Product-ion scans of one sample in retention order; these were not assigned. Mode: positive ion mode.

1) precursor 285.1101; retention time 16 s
124.0365 = 15
133.0407 = 11
139.0417 = 13
148.0461 = 19
163.0520 = 13
185.0649 = 19
194.0706 = 100
195.0702 = 16
205.0550 = 20
223.0667 = 37

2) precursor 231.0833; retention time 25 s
70.0668 = 16
96.0794 = 6
114.0552 = 12
114.0916 = 4
124.0725 = 9
142.0849 = 100
143.0881 = 9
170.0803 = 5
229.1536 = 82
231.0858 = 5

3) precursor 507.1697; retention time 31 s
205.0688 = 35
325.0890 = 100
326.0928 = 15

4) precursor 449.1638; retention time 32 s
121.0850 = 4
127.0378 = 40
166.0817 = 4
221.0340 = 5
231.0836 = 18
239.0439 = 5
257.0525 = 4
267.0472 = 4
447.1428 = 6
449.1640 = 100

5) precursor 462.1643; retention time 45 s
85.0279 = 59
121.0310 = 88
127.0393 = 52
145.0475 = 100
205.0687 = 52
242.0457 = 38

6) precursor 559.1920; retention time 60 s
146.0591 = 8
159.0910 = 5
163.0387 = 7
188.0702 = 100
189.0733 = 12
205.0692 = 13
205.0965 = 33
377.0839 = 11

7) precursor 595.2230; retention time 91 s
363.0968 = 3
525.1455 = 18
595.2184 = 100

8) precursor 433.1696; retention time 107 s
165.0889 = 8
185.0415 = 4
363.0926 = 17
364.0867 = 6
433.1693 = 100

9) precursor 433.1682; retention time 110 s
165.0917 = 2
251.1255 = 1
269.1345 = 6
271.1135 = 1
279.0395 = 3
305.0852 = 3
363.0907 = 22
364.0898 = 4
365.0925 = 1
433.1683 = 100

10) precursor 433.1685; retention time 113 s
97.0298 = 3
251.1217 = 3
269.1371 = 10
271.1178 = 2
279.0387 = 3
347.1084 = 1
363.0901 = 27
364.0916 = 4
431.1937 = 2
433.1680 = 100

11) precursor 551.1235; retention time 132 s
135.0419 = 8
145.0293 = 6
163.0386 = 100
164.0429 = 9
195.0864 = 5
255.0182 = 6
273.0294 = 5
393.0484 = 7
411.0590 = 16
429.0729 = 12

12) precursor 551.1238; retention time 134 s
135.0427 = 6
145.0267 = 8
163.0383 = 100
164.0433 = 12
273.0258 = 6
374.0792 = 6
393.0509 = 9
405.0692 = 5
411.0609 = 20
429.0676 = 14

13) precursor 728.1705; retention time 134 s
163.0384 = 41
355.1024 = 9
377.0847 = 100
378.0878 = 13

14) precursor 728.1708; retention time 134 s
163.0385 = 41
164.0422 = 4
355.1032 = 8
377.0847 = 100
378.0888 = 13

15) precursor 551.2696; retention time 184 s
125.0947 = 18
149.0953 = 29
151.1088 = 9
153.0909 = 15
161.0981 = 7
191.1437 = 20
207.1359 = 9
209.1535 = 100
210.1567 = 16
227.1633 = 13

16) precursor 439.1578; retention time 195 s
91.0558 = 2
139.0393 = 18
163.1132 = 2
181.1199 = 2
219.0170 = 2
275.0938 = 5
293.0939 = 4
309.0647 = 3
327.0733 = 7
439.1576 = 100

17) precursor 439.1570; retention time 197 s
139.0389 = 100
140.0401 = 6
275.0904 = 21
439.1561 = 26

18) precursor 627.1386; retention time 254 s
163.0391 = 100
164.0441 = 10
181.0475 = 10
191.0695 = 6
303.0508 = 58
304.0497 = 8
542.0111 = 11
623.0214 = 6
624.0350 = 95
625.0397 = 17

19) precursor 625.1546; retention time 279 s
177.0543 = 5
540.0057 = 11
622.0287 = 100
623.0316 = 20

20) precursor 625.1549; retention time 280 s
177.0541 = 4
477.9892 = 5
540.0057 = 11
558.0164 = 4
622.0291 = 100
623.0325 = 20

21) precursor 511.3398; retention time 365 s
189.1626 = 3
467.3483 = 16
468.3552 = 7
509.3207 = 4
511.3417 = 100

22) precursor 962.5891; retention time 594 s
681.3477 = 4
682.3536 = 1
683.3607 = 5
684.3624 = 2
962.5886 = 100

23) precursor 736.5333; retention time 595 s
184.0728 = 8
482.3114 = 1
734.5694 = 1
736.5339 = 100

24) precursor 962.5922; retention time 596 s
681.3488 = 6
682.3452 = 2
683.3581 = 6
684.3638 = 2
736.5279 = 2
737.5356 = 1
799.5303 = 2
962.5903 = 100

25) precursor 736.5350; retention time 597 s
184.0729 = 9
185.0753 = 1
482.3085 = 1
734.5595 = 1
736.5340 = 100

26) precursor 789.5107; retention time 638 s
184.0732 = 3
337.2730 = 5
511.2915 = 7
512.2953 = 2
533.2726 = 7
534.2761 = 4
613.4830 = 4
617.5174 = 4
787.5378 = 5
789.5135 = 100

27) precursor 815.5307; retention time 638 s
284.8236 = 2
535.2872 = 19
536.2915 = 3
537.3007 = 2
639.4930 = 4
640.5112 = 2
811.4873 = 2
812.4949 = 5
813.4982 = 2
815.5302 = 100

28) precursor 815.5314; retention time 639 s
205.0686 = 3
535.2889 = 14
536.2700 = 4
639.4794 = 3
812.4941 = 9
815.5266 = 100

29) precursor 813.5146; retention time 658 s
339.2903 = 3
533.2675 = 9
534.2816 = 6
557.2679 = 12
558.2706 = 3
745.4761 = 3
813.5124 = 100

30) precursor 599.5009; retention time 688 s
203.0520 = 4
216.9217 = 4
261.1817 = 100
262.1874 = 13
599.5019 = 100

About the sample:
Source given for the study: food metagenome
MS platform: maXis
Sample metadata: extract: ethanol-water; material: food; method: C18 reverse phase, positive ESI, maXis Impact HD
Study: GFOP - Food - Plate1-26;28
Accession: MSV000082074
